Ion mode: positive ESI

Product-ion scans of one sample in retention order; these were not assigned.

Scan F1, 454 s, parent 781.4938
{89.0575, 22} / {133.0862, 21} / {177.1121, 19} / {309.2808, 15} / {311.2949, 280} / {312.2971, 59} / {748.4832, 20} / {748.9840, 12} / {771.0074, 18} / {777.5370, 30} / {778.5418, 32} / {779.0139, 160} / {779.5188, 130} / {781.4932, 999}

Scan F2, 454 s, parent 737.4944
{89.0578, 76} / {133.0857, 115} / {177.1121, 83} / {199.1248, 35} / {221.1378, 59} / {243.1526, 44} / {265.1648, 33} / {311.2954, 999} / {312.2985, 211} / {313.3011, 30} / {733.5136, 26} / {734.9886, 138} / {735.4939, 132} / {735.9908, 63}

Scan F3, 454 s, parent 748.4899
{89.0576, 83} / {133.0849, 130} / {144.0751, 37} / {166.0906, 36} / {177.1124, 61} / {232.1280, 46} / {254.1426, 36} / {311.2953, 999} / {312.2980, 232} / {365.2578, 35} / {377.2160, 37} / {745.4651, 50} / {745.5098, 39} / {748.4903, 86}

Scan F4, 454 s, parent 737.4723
{89.0584, 26} / {133.0843, 53} / {177.1119, 54} / {199.1264, 23} / {221.1387, 30} / {243.1532, 15} / {265.1651, 18} / {311.2947, 346} / {312.2993, 83} / {726.4759, 18} / {734.5056, 14} / {734.9882, 193} / {735.4903, 155} / {737.4667, 999}

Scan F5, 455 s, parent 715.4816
{89.0582, 107} / {133.0857, 145} / {155.1006, 27} / {177.1115, 109} / {199.1262, 42} / {221.1383, 74} / {243.1514, 41} / {265.1648, 45} / {309.2780, 26} / {311.2946, 999} / {312.2981, 276} / {313.3030, 31} / {712.9708, 127} / {713.4769, 119}

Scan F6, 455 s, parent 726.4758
{89.0578, 71} / {133.0856, 112} / {177.1127, 71} / {188.1026, 42} / {210.1167, 38} / {232.1313, 38} / {254.1420, 38} / {276.1557, 39} / {311.2947, 999} / {312.2976, 186} / {365.2614, 35} / {387.2760, 37} / {723.4446, 33} / {726.4755, 64}

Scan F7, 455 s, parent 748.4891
{89.0577, 101} / {133.0853, 94} / {177.1121, 91} / {199.1311, 36} / {311.2946, 999} / {312.2974, 244} / {313.3051, 58} / {365.2608, 52} / {387.2720, 36} / {745.4566, 114} / {745.5020, 60} / {745.9594, 94} / {746.4474, 63} / {748.4812, 75}

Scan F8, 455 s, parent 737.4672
{89.0580, 17} / {133.0856, 23} / {177.1111, 17} / {221.1373, 9} / {311.2953, 185} / {312.2995, 43} / {704.9614, 11} / {726.4748, 22} / {726.9779, 17} / {733.5165, 11} / {734.5131, 17} / {734.9889, 203} / {735.4910, 165} / {737.4667, 999}

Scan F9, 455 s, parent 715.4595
{89.0576, 33} / {133.0855, 43} / {155.0988, 14} / {177.1128, 33} / {221.1392, 26} / {243.1514, 12} / {265.1653, 13} / {311.2948, 371} / {312.2980, 73} / {704.4664, 15} / {712.4423, 13} / {712.9760, 145} / {713.4766, 106} / {715.4534, 999}

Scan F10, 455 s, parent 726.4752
{89.0577, 75} / {133.0858, 111} / {177.1126, 52} / {210.1174, 43} / {232.1284, 52} / {254.1451, 36} / {276.1567, 41} / {309.2758, 34} / {311.2945, 999} / {312.2976, 212} / {723.4355, 75} / {723.9418, 46} / {724.4393, 42} / {726.4776, 66}

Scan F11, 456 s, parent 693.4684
{89.0584, 92} / {133.0852, 128} / {177.1127, 93} / {199.1245, 32} / {221.1384, 70} / {243.1508, 48} / {265.1666, 45} / {311.2944, 999} / {312.2979, 219} / {313.3027, 34} / {690.5220, 25} / {690.9612, 91} / {691.4633, 64} / {691.9601, 33}

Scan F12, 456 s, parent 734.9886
{89.0583, 59} / {133.0850, 113} / {177.1144, 43} / {309.2813, 41} / {311.2943, 999} / {312.2983, 187} / {704.4554, 50} / {704.9652, 34} / {726.4786, 68} / {726.9775, 72} / {731.4732, 38} / {731.5219, 45} / {732.5095, 77} / {734.9884, 619}

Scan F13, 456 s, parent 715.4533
{89.0573, 15} / {133.0845, 26} / {177.1122, 21} / {188.1045, 6} / {221.1407, 10} / {311.2952, 200} / {312.2972, 43} / {704.4604, 22} / {704.9655, 18} / {705.4620, 9} / {712.4430, 8} / {712.9761, 199} / {713.4777, 156} / {715.4538, 999}

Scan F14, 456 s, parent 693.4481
{89.0577, 46} / {133.0854, 48} / {177.1133, 34} / {221.1388, 20} / {243.1530, 13} / {311.2948, 385} / {312.2979, 91} / {313.3011, 12} / {682.4557, 15} / {682.9505, 15} / {690.4468, 11} / {690.9623, 106} / {691.4658, 87} / {693.4399, 999}

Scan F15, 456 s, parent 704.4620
{89.0571, 65} / {133.0853, 85} / {177.1115, 67} / {210.1150, 52} / {221.1398, 40} / {232.1274, 48} / {276.1568, 34} / {311.2945, 999} / {312.2984, 213} / {321.2343, 38} / {700.9304, 36} / {701.4317, 65} / {702.4317, 32} / {704.4637, 57}

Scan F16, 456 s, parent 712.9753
{89.0592, 48} / {133.0849, 88} / {177.1112, 58} / {243.1523, 32} / {254.1449, 27} / {297.2785, 63} / {311.2944, 999} / {312.2987, 144} / {313.2968, 28} / {704.4600, 50} / {704.9646, 34} / {710.5029, 36} / {711.0005, 30} / {712.9752, 469}

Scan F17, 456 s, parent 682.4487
{89.0576, 77} / {133.0849, 78} / {144.0759, 51} / {177.1120, 54} / {188.1027, 48} / {210.1171, 33} / {221.1365, 34} / {232.1317, 32} / {254.1416, 34} / {311.2950, 999} / {312.2977, 225} / {313.2980, 37} / {387.2740, 30} / {682.4476, 51}

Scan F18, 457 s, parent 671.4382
{89.0583, 89} / {124.0793, 23} / {133.0851, 126} / {177.1106, 109} / {199.1275, 26} / {221.1390, 64} / {265.1636, 41} / {311.2944, 999} / {312.2980, 240} / {313.3006, 26} / {660.4398, 37} / {660.9385, 49} / {668.9500, 224} / {669.4510, 179}

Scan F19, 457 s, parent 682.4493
{89.0575, 50} / {133.0845, 102} / {177.1125, 62} / {210.1162, 35} / {254.1426, 38} / {276.1555, 42} / {311.2948, 999} / {312.2980, 220} / {313.2998, 42} / {365.2585, 30} / {678.9157, 44} / {679.4194, 67} / {679.9186, 43} / {682.4537, 40}

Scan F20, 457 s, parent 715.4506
{89.0583, 29} / {133.0865, 58} / {177.1122, 25} / {232.1257, 18} / {311.2939, 320} / {312.2999, 123} / {682.4533, 16} / {704.4575, 28} / {704.9669, 21} / {712.4487, 29} / {712.9764, 160} / {713.4766, 188} / {713.5287, 32} / {715.4528, 999}

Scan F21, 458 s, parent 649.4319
{89.0578, 80} / {133.0849, 103} / {155.0979, 38} / {177.1120, 100} / {199.1266, 38} / {221.1386, 63} / {265.1623, 32} / {311.2948, 999} / {312.2962, 181} / {313.3032, 31} / {638.4226, 36} / {646.4538, 51} / {646.9337, 156} / {647.4392, 125}

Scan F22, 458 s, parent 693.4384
{89.0588, 31} / {133.0851, 27} / {144.0769, 12} / {309.2745, 18} / {311.2948, 221} / {312.2984, 45} / {660.4343, 16} / {660.9363, 16} / {682.4506, 21} / {689.4838, 75} / {690.4877, 154} / {690.9606, 124} / {691.4658, 121} / {693.4392, 999}

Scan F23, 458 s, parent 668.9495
{89.0579, 75} / {133.0844, 78} / {177.1133, 64} / {221.1383, 41} / {297.2763, 46} / {311.2947, 999} / {312.2989, 192} / {660.4366, 64} / {660.9402, 68} / {661.4330, 39} / {666.4311, 44} / {666.4698, 52} / {667.4164, 39} / {668.9482, 452}

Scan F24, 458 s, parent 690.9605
{89.0584, 101} / {133.0848, 138} / {177.1120, 54} / {309.2766, 86} / {311.2944, 999} / {312.2995, 217} / {313.2981, 64} / {661.4354, 75} / {682.4508, 82} / {682.9525, 81} / {687.4446, 78} / {687.4856, 73} / {688.5025, 73} / {690.9633, 547}

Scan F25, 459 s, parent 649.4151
{89.0580, 20} / {133.0853, 27} / {177.1123, 26} / {221.1377, 13} / {311.2945, 203} / {312.2974, 48} / {638.4232, 28} / {638.9247, 20} / {639.4223, 7} / {646.3989, 11} / {646.4603, 26} / {646.9356, 105} / {647.4384, 92} / {649.4133, 999}

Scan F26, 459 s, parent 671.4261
{89.0579, 21} / {133.0842, 21} / {177.1120, 11} / {309.1906, 9} / {309.2781, 8} / {311.2955, 214} / {312.2978, 59} / {421.2397, 9} / {638.4273, 15} / {660.4390, 23} / {660.9424, 16} / {668.9504, 115} / {669.4520, 90} / {671.4274, 999}

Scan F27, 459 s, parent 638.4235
{89.0584, 84} / {133.0860, 85} / {144.0760, 27} / {166.0882, 27} / {177.1133, 61} / {210.1162, 47} / {232.1301, 29} / {254.1438, 35} / {276.1542, 36} / {311.2954, 999} / {312.2986, 212} / {343.2530, 28} / {634.8897, 39} / {635.3883, 69}

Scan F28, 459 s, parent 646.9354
{89.0590, 81} / {133.0845, 105} / {177.1114, 67} / {221.1382, 50} / {311.2946, 999} / {312.2980, 226} / {313.3020, 29} / {343.2489, 31} / {421.2444, 32} / {638.4245, 109} / {638.9260, 85} / {639.4254, 25} / {644.4457, 38} / {646.9345, 467}

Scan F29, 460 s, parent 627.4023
{89.0571, 22} / {133.0849, 34} / {177.1118, 26} / {221.1382, 18} / {243.1531, 9} / {311.2946, 251} / {312.2987, 64} / {616.4097, 20} / {616.9135, 21} / {624.0341, 11} / {624.3898, 9} / {624.9219, 83} / {625.4235, 59} / {627.4007, 999}

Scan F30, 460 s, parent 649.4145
{89.0584, 22} / {133.0852, 16} / {177.1142, 15} / {188.1017, 10} / {311.2944, 181} / {312.2993, 39} / {638.4257, 20} / {638.9252, 17} / {639.4326, 8} / {645.4527, 12} / {646.4568, 59} / {646.9328, 89} / {647.4398, 66} / {649.4140, 999}

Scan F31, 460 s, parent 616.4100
{89.0581, 75} / {133.0851, 110} / {166.0910, 46} / {177.1118, 42} / {188.1021, 63} / {232.1302, 43} / {311.2947, 999} / {312.2969, 269} / {343.2462, 44} / {365.2643, 41} / {540.0042, 49} / {613.3751, 42} / {613.4265, 68} / {616.4102, 49}

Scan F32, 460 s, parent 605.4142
{89.0575, 112} / {133.0852, 144} / {155.0974, 35} / {177.1121, 134} / {221.1394, 53} / {243.1537, 40} / {265.1640, 38} / {311.2942, 999} / {312.2977, 266} / {594.3965, 37} / {602.3795, 30} / {602.4327, 128} / {602.9073, 88} / {603.4130, 79}

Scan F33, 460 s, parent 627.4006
{89.0577, 12} / {133.0847, 18} / {177.1136, 11} / {210.1162, 9} / {311.2950, 164} / {312.2988, 35} / {616.4107, 25} / {616.9124, 19} / {617.4125, 10} / {624.0346, 8} / {624.3901, 11} / {624.9205, 89} / {625.4226, 72} / {627.4003, 999}

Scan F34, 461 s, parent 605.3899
{89.0579, 24} / {133.0844, 38} / {177.1118, 25} / {221.1381, 18} / {309.2794, 8} / {311.2946, 248} / {312.2980, 73} / {594.3994, 17} / {594.8964, 8} / {602.3788, 7} / {602.4308, 37} / {602.9100, 42} / {603.4087, 37} / {605.3878, 999}

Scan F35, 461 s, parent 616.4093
{89.0575, 74} / {133.0844, 72} / {144.0746, 34} / {177.1125, 62} / {247.9305, 33} / {254.1424, 44} / {311.2945, 999} / {312.3011, 221} / {365.2566, 34} / {377.2186, 33} / {540.0062, 88} / {613.3773, 118} / {613.4255, 93} / {613.8770, 64}

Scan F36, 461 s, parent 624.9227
{245.9368, 19} / {289.9409, 19} / {311.2938, 125} / {312.2966, 27} / {331.9536, 21} / {393.9718, 37} / {455.9833, 26} / {475.9936, 23} / {477.9881, 32} / {540.0054, 78} / {558.0144, 28} / {622.0293, 999} / {623.0309, 159} / {624.9247, 29}

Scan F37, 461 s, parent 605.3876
{89.0573, 19} / {133.0849, 22} / {166.0895, 9} / {177.1113, 12} / {199.1281, 7} / {311.2949, 164} / {312.2982, 37} / {594.3951, 24} / {594.8998, 17} / {602.3758, 10} / {602.4322, 21} / {602.9070, 52} / {603.4133, 44} / {605.3874, 999}

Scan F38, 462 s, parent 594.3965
{89.0583, 73} / {133.0846, 90} / {144.0782, 35} / {177.1120, 64} / {210.1165, 47} / {232.1323, 42} / {254.1397, 35} / {309.2748, 52} / {311.2939, 999} / {312.2959, 280} / {313.3058, 39} / {590.8621, 34} / {591.3669, 87} / {591.8628, 41}

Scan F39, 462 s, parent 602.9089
{89.0603, 48} / {133.0858, 58} / {177.1109, 46} / {210.1190, 32} / {232.1296, 26} / {311.2959, 999} / {312.2967, 204} / {321.2343, 36} / {365.2599, 47} / {572.8849, 36} / {594.3898, 29} / {594.8987, 65} / {599.4514, 26} / {602.9091, 269}

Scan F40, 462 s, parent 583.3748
{89.0580, 20} / {133.0853, 19} / {155.0988, 5} / {177.1126, 17} / {199.1245, 6} / {311.2944, 159} / {312.2991, 39} / {343.2482, 6} / {572.3809, 16} / {572.8839, 8} / {580.3629, 9} / {580.8969, 35} / {581.3967, 27} / {583.3740, 999}

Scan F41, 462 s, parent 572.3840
{89.0572, 124} / {133.0860, 75} / {166.0903, 63} / {177.1113, 44} / {188.1038, 89} / {210.1170, 47} / {232.1299, 43} / {311.2947, 999} / {312.2990, 289} / {343.2460, 40} / {377.2166, 47} / {569.3993, 95} / {569.8608, 40} / {570.3895, 47}

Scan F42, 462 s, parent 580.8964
{89.0581, 107} / {133.0858, 99} / {166.0906, 33} / {177.1116, 48} / {210.1146, 26} / {232.1314, 42} / {254.1383, 36} / {311.2951, 999} / {312.2971, 197} / {321.2346, 33} / {572.3829, 119} / {572.8867, 90} / {579.3645, 49} / {580.8972, 276}

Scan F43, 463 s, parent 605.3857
{89.0585, 23} / {133.0848, 32} / {310.2832, 28} / {311.2934, 230} / {311.3491, 15} / {312.2979, 68} / {572.3868, 22} / {594.3989, 25} / {602.3774, 18} / {602.4332, 35} / {602.9061, 72} / {603.4127, 40} / {603.8841, 16} / {605.3868, 999}

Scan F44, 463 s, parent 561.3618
{89.0572, 22} / {133.0848, 24} / {144.0754, 7} / {177.1120, 18} / {199.1263, 6} / {210.1163, 7} / {221.1384, 8} / {311.2946, 203} / {312.2990, 44} / {550.3715, 19} / {550.8710, 11} / {558.8860, 22} / {559.3834, 20} / {561.3606, 999}

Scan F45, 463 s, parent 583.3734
{89.0576, 11} / {144.0775, 8} / {210.1165, 8} / {232.1287, 13} / {267.2679, 8} / {311.2943, 210} / {312.2976, 48} / {313.3000, 7} / {572.3829, 10} / {572.8869, 14} / {580.3693, 13} / {580.8994, 42} / {581.4017, 22} / {583.3738, 999}

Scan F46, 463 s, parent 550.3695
{89.0584, 110} / {133.0841, 74} / {144.0746, 49} / {166.0899, 77} / {188.1018, 54} / {210.1168, 50} / {221.1376, 37} / {232.1279, 34} / {254.1408, 38} / {311.2944, 999} / {312.2978, 223} / {313.3039, 48} / {355.3201, 34} / {547.3403, 31}

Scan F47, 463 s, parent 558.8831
{89.0576, 106} / {133.0857, 74} / {166.0886, 56} / {177.1119, 62} / {188.1032, 29} / {210.1181, 31} / {232.1316, 42} / {311.2939, 999} / {312.3008, 194} / {313.3025, 28} / {550.3719, 82} / {550.8759, 39} / {557.3584, 73} / {558.8755, 102}

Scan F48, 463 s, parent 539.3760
{80.0518, 21} / {87.0422, 37} / {89.0576, 181} / {133.0838, 152} / {155.0994, 50} / {175.0994, 20} / {177.1129, 160} / {221.1429, 46} / {265.1654, 28} / {311.2944, 999} / {312.2996, 222} / {528.8521, 29} / {536.8623, 29} / {537.3725, 42}

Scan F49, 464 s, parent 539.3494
{87.0438, 9} / {89.0572, 26} / {133.0853, 40} / {166.0903, 7} / {177.1125, 23} / {221.1380, 12} / {267.2691, 9} / {311.2943, 261} / {312.2991, 55} / {353.2124, 6} / {536.3441, 10} / {536.8691, 16} / {537.3666, 18} / {539.3473, 999}

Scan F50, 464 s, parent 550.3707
{89.0586, 138} / {133.0856, 90} / {144.0741, 36} / {166.0880, 60} / {177.1149, 60} / {210.1176, 58} / {221.1399, 32} / {267.2666, 33} / {311.2953, 999} / {312.2982, 274} / {321.2353, 48} / {547.3374, 71} / {547.8406, 64} / {548.3506, 42}

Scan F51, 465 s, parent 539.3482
{89.0574, 22} / {133.0859, 18} / {177.1117, 8} / {254.1443, 7} / {311.2943, 171} / {312.2998, 39} / {395.2206, 7} / {528.3566, 5} / {528.8617, 8} / {536.8680, 11} / {537.3395, 6} / {537.3740, 19} / {539.3483, 999}

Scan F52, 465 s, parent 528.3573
{85.0990, 36} / {89.0575, 81} / {97.1013, 65} / {133.0810, 105} / {177.1684, 39} / {267.2690, 51} / {311.2299, 29} / {311.2935, 999} / {312.2968, 268} / {313.2951, 32} / {377.2102, 37} / {395.2290, 43} / {508.4221, 38} / {525.3607, 113}

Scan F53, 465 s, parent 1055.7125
{309.2780, 17} / {311.2948, 46} / {312.2979, 28} / {1051.7056, 12} / {1051.7605, 20} / {1052.6625, 5} / {1052.7294, 8} / {1052.7788, 15} / {1053.6696, 9} / {1055.7117, 999}

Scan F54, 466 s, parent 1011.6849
{311.2954, 36} / {312.2993, 23} / {727.4102, 8} / {728.4090, 6} / {1007.6609, 7} / {1007.7316, 28} / {1008.7244, 9} / {1009.6630, 6} / {1011.6841, 999}

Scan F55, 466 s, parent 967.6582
{309.2799, 7} / {311.2934, 34} / {312.2997, 18} / {683.3846, 12} / {963.6269, 6} / {963.7007, 23} / {964.6392, 6} / {964.7008, 8} / {965.6965, 6} / {967.6572, 999}

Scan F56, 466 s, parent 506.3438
{81.0690, 39} / {85.0995, 37} / {89.0576, 172} / {133.0857, 68} / {144.0778, 43} / {177.1121, 52} / {188.0983, 42} / {191.1343, 50} / {232.1295, 49} / {265.1580, 35} / {267.2712, 42} / {311.2947, 999} / {312.2988, 224} / {373.2114, 47}

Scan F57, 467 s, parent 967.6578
{311.2932, 20} / {312.2973, 15} / {683.3801, 9} / {963.7068, 31} / {964.7070, 12} / {967.6580, 999}

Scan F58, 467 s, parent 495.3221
{80.0529, 12} / {89.0572, 25} / {97.0602, 8} / {109.0987, 11} / {123.1160, 8} / {133.0838, 25} / {177.1115, 21} / {221.1453, 18} / {311.2936, 167} / {312.2982, 52} / {453.3343, 11} / {492.3085, 17} / {493.3450, 15} / {495.3217, 999}

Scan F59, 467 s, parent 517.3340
{97.1057, 14} / {133.0826, 12} / {137.1315, 12} / {147.1151, 16} / {227.1267, 13} / {245.1367, 12} / {311.2952, 109} / {312.3006, 26} / {506.8489, 14} / {511.1675, 12} / {514.4008, 23} / {514.8503, 13} / {515.3415, 23} / {517.3337, 999}

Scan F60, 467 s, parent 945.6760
{89.0586, 70} / {133.0856, 97} / {177.1120, 66} / {221.1375, 20} / {311.2943, 999} / {312.2983, 172} / {313.3044, 19} / {355.3187, 27} / {443.3737, 29} / {941.5950, 24} / {941.6400, 19} / {942.6301, 19} / {943.5753, 19} / {945.6785, 246}

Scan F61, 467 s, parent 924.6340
{639.3604, 15} / {920.6807, 11} / {922.0092, 15} / {924.6338, 999}

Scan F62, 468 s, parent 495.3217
{119.0825, 18} / {123.0769, 17} / {133.0858, 31} / {147.0572, 13} / {207.2240, 15} / {241.1172, 25} / {267.2646, 20} / {281.1949, 14} / {311.2938, 90} / {312.2966, 33} / {439.3513, 14} / {453.3314, 17} / {493.3301, 16} / {495.3221, 999}

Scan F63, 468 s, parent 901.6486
{89.0577, 57} / {133.0846, 76} / {177.1133, 27} / {221.1389, 15} / {265.1598, 16} / {309.2793, 23} / {311.2947, 999} / {312.2984, 167} / {313.3008, 40} / {397.2437, 14} / {443.3726, 38} / {898.5685, 14} / {899.5822, 22} / {901.6461, 192}

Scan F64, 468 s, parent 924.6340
{311.2967, 16} / {312.2987, 11} / {639.3578, 18} / {922.0165, 19} / {924.6348, 999}

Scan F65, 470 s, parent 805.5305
{89.0580, 27} / {133.0850, 29} / {184.0723, 119} / {309.2749, 20} / {311.2939, 30} / {747.5236, 50} / {801.5325, 67} / {802.4762, 25} / {802.5424, 38} / {802.5956, 24} / {803.5103, 51} / {803.5813, 36} / {804.0113, 21} / {805.5289, 999}

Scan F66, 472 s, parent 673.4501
{133.0861, 8} / {309.2839, 8} / {311.2961, 10} / {389.1774, 11} / {407.1878, 16} / {615.4464, 37} / {616.4572, 11} / {617.4525, 12} / {669.4559, 17} / {669.9410, 8} / {670.4628, 34} / {671.4179, 19} / {671.4657, 58} / {673.4486, 999}

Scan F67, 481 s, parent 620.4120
{245.9355, 73} / {269.9378, 84} / {287.9470, 65} / {289.9439, 71} / {331.9525, 85} / {351.9594, 91} / {393.9691, 116} / {455.9866, 66} / {475.9906, 79} / {477.9869, 113} / {540.0060, 305} / {558.0149, 147} / {617.9279, 61} / {620.4111, 999}

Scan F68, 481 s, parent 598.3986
{89.0579, 27} / {133.0835, 20} / {144.0763, 19} / {177.1127, 11} / {188.1050, 15} / {461.2661, 10} / {587.4073, 16} / {587.9115, 22} / {595.4026, 13} / {595.9229, 27} / {596.4210, 68} / {596.4745, 11} / {596.7058, 13} / {598.3974, 999}

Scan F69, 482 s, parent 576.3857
{89.0559, 43} / {133.0860, 24} / {166.0903, 10} / {177.1139, 26} / {232.1261, 19} / {337.3083, 15} / {439.2535, 20} / {565.3953, 32} / {565.8911, 20} / {566.3971, 11} / {573.4176, 21} / {573.9089, 30} / {574.4132, 32} / {576.3852, 999}

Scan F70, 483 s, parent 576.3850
{89.0600, 36} / {133.0828, 11} / {177.1088, 20} / {188.1015, 16} / {337.3149, 13} / {338.3174, 15} / {439.7578, 17} / {565.3886, 24} / {565.9024, 16} / {566.3938, 13} / {573.4199, 21} / {573.9056, 25} / {574.4199, 29} / {576.3854, 999}

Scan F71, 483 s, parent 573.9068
{89.0580, 99} / {133.0874, 110} / {210.1148, 93} / {232.1056, 58} / {232.1308, 92} / {319.1891, 61} / {337.3117, 121} / {543.3886, 61} / {543.8766, 63} / {565.3912, 213} / {565.8980, 171} / {571.3408, 70} / {571.4182, 999} / {573.9069, 88}

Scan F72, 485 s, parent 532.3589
{89.0574, 23} / {133.0864, 30} / {144.0728, 17} / {166.0896, 18} / {177.1106, 19} / {188.1003, 20} / {232.1265, 17} / {314.7458, 15} / {336.2601, 13} / {337.3100, 14} / {521.3726, 31} / {530.3719, 20} / {530.4272, 11} / {532.3586, 999}

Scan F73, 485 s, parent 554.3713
{89.0597, 41} / {155.1776, 24} / {166.0872, 25} / {188.1031, 28} / {232.1270, 36} / {263.1447, 19} / {380.7812, 23} / {417.7350, 22} / {534.4817, 20} / {543.3858, 23} / {551.3906, 61} / {551.8975, 33} / {552.3974, 34} / {554.3711, 999}

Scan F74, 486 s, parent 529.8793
{89.0604, 205} / {117.0869, 98} / {188.1249, 70} / {221.1363, 94} / {254.1431, 153} / {349.2126, 72} / {371.2090, 70} / {466.4493, 68} / {521.3691, 109} / {525.3021, 75} / {527.3945, 999} / {527.8447, 96} / {528.3266, 77} / {529.8814, 96}

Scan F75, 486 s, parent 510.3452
{89.0565, 18} / {97.0992, 12} / {133.0865, 10} / {166.0929, 11} / {177.1144, 18} / {188.1022, 30} / {276.1552, 10} / {333.1918, 14} / {373.2079, 11} / {499.3536, 23} / {500.3591, 22} / {507.3539, 12} / {507.8622, 12} / {510.3446, 999}

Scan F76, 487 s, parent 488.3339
{80.0518, 24} / {89.0584, 131} / {133.0891, 33} / {177.1073, 59} / {199.1269, 24} / {221.1384, 28} / {243.1513, 26} / {351.7013, 22} / {436.1803, 24} / {481.2654, 27} / {485.2838, 21} / {485.3698, 30} / {485.4041, 37} / {488.3339, 999}

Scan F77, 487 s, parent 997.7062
{89.0589, 12} / {311.2852, 14} / {993.1474, 12} / {993.6303, 20} / {993.6689, 27} / {993.7485, 23} / {994.1376, 15} / {994.6839, 22} / {994.7565, 18} / {995.5911, 48} / {995.6776, 28} / {995.7115, 28} / {996.1315, 12} / {997.7070, 999}

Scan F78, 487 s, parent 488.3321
{87.0403, 16} / {89.0568, 26} / {133.0831, 17} / {144.0747, 13} / {152.1046, 17} / {177.1107, 16} / {199.1225, 13} / {235.1340, 19} / {330.1403, 14} / {351.2008, 13} / {351.7075, 14} / {477.3322, 13} / {486.4806, 16} / {488.3321, 999}

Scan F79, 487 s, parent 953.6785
{133.0876, 9} / {309.2733, 8} / {311.2949, 12} / {755.5047, 8} / {860.9509, 8} / {949.5930, 16} / {949.7313, 15} / {950.6336, 11} / {950.6767, 12} / {950.7319, 17} / {951.6193, 24} / {951.7579, 8} / {952.1042, 7} / {953.6790, 999}

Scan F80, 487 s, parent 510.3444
{85.1002, 55} / {155.1109, 72} / {183.2138, 49} / {203.1856, 49} / {247.0357, 49} / {339.3257, 49} / {373.2197, 49} / {467.2438, 53} / {467.3483, 119} / {468.3756, 79} / {490.3727, 75} / {499.8557, 74} / {507.3216, 49} / {510.3463, 999}

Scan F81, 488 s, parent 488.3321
{85.0975, 29} / {89.0574, 33} / {133.0820, 21} / {158.1024, 35} / {177.1078, 24} / {210.1196, 21} / {231.0867, 23} / {233.1160, 63} / {254.1378, 27} / {329.6805, 22} / {336.7703, 27} / {337.3499, 28} / {352.2034, 28} / {488.3313, 999}

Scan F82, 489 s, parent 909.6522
{89.0562, 9} / {311.2922, 16} / {905.5875, 11} / {905.6423, 19} / {905.7003, 27} / {906.0670, 18} / {906.5464, 12} / {906.5873, 9} / {906.6786, 12} / {907.6208, 21} / {907.6945, 9} / {908.0768, 15} / {908.1373, 8} / {909.6522, 999}

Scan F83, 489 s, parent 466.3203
{81.0651, 41} / {98.9869, 44} / {111.1141, 38} / {131.0871, 40} / {135.1213, 38} / {163.1170, 52} / {166.0883, 44} / {188.1076, 41} / {193.1231, 38} / {255.1801, 44} / {343.2798, 55} / {370.2996, 40} / {445.3637, 69} / {466.3169, 999}

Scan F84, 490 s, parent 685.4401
{89.0568, 172} / {153.0909, 108} / {185.1159, 93} / {227.1267, 99} / {309.2847, 176} / {311.2921, 174} / {312.2967, 126} / {522.8582, 95} / {682.4067, 106} / {682.4792, 124} / {682.5097, 143} / {682.9650, 168} / {683.4739, 259} / {685.4458, 999}

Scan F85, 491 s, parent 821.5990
{184.0760, 13} / {199.1286, 8} / {309.2787, 18} / {817.5105, 21} / {817.5712, 23} / {817.6465, 12} / {818.0020, 27} / {818.5131, 18} / {818.6405, 9} / {819.0031, 11} / {819.5286, 42} / {819.5811, 25} / {820.0267, 27} / {821.5980, 999}

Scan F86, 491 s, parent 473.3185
{85.0616, 35} / {121.0945, 28} / {147.1103, 33} / {173.0397, 71} / {249.0666, 624} / {250.0713, 90} / {305.1316, 575} / {306.1369, 105} / {361.1942, 809} / {362.1966, 304} / {363.2010, 52} / {417.2552, 657} / {418.2613, 109} / {473.3180, 999}

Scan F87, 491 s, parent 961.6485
{177.1199, 33} / {309.2818, 51} / {311.2910, 72} / {312.2961, 55} / {495.3022, 33} / {956.6152, 38} / {957.5534, 34} / {957.6771, 112} / {958.0918, 38} / {958.6064, 84} / {958.9503, 41} / {959.6187, 133} / {960.1145, 36} / {961.6466, 999}

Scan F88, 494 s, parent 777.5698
{117.0888, 20} / {175.1325, 23} / {215.1335, 24} / {309.2798, 31} / {311.2992, 26} / {691.9508, 18} / {773.4981, 71} / {773.6058, 19} / {773.9942, 70} / {774.4944, 85} / {775.0065, 28} / {775.5052, 93} / {775.9935, 112} / {777.5722, 999}

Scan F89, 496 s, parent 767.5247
{117.0895, 49} / {135.1042, 51} / {175.1310, 77} / {283.2597, 54} / {309.2785, 80} / {311.2943, 233} / {312.2975, 66} / {349.2586, 49} / {763.4937, 66} / {764.0142, 71} / {764.4886, 128} / {764.9849, 121} / {765.5396, 251} / {767.5235, 999}

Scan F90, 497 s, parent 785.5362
{177.1194, 31} / {184.0736, 38} / {309.2781, 27} / {311.2900, 34} / {624.5513, 31} / {781.4981, 34} / {781.5789, 40} / {781.9948, 35} / {782.4929, 130} / {782.5831, 29} / {782.9918, 56} / {783.5115, 93} / {783.9822, 35} / {785.5397, 999}

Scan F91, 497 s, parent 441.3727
{95.0837, 127} / {109.0969, 152} / {121.0995, 186} / {123.1151, 118} / {135.1188, 115} / {189.1619, 101} / {201.1270, 127} / {205.1925, 175} / {217.1982, 189} / {231.2191, 104} / {247.1739, 110} / {318.2489, 110} / {423.3708, 115} / {441.3747, 999}
